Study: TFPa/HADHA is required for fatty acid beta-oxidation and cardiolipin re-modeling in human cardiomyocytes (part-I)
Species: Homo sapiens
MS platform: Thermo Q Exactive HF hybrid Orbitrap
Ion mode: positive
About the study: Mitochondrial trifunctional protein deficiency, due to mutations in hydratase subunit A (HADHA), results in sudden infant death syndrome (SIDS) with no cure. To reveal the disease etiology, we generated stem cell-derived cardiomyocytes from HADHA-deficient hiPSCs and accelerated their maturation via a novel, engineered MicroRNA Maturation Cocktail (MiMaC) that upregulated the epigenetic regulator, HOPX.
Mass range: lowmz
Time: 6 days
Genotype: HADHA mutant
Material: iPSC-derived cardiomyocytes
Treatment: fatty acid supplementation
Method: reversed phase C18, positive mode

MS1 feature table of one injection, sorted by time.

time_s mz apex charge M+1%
698 565.5550 1.6e6 1 32
698 890.8532 1.2e6 1 64
698 591.5706 1.1e6 - -
698 350.2538 3.1e5 - -
698 753.7314 1.9e5 - -
699 934.9157 5.4e5 1 80
699 847.8103 3.3e5 - -
699 780.7576 2.3e5 - -
699 869.7927 7.2e5 1 58
699 940.8682 2.9e5 - -
699 908.8997 2.6e5 - -
700 843.7757 2.7e5 - -
700 787.6105 2.4e5 - -
700 914.8526 2.1e5 - -
701 214.9529 2.3e5 - -
701 776.7265 1.9e5 1 43
702 324.2169 1.2e6 1 20
702 317.1148 6.2e5 - -
702 216.9228 5.9e5 - -
702 279.1735 4.7e5 - -
702 198.1768 2.3e5 - -
702 450.3579 2.3e5 - -
702 382.2857 2.1e5 - -
702 432.2380 2.1e5 - -
702 206.8939 1.9e5 - -
702 217.9679 1.8e5 - -
702 152.0473 1.7e5 - -
702 214.0705 3.2e5 - -
702 214.0347 1.7e5 - -
702 210.3148 1.6e5 - -
702 226.9513 4.2e5 - -
702 218.9198 2.0e5 - -
703 132.1383 1.0e6 - -
703 192.0735 1.8e5 - -
703 921.8241 1.7e5 - -
704 794.7975 3.5e5 1 58
704 942.8845 2.9e5 1 82
704 166.0976 1.9e5 - -
705 383.3674 3.7e5 1 41
705 916.8684 3.4e5 - -
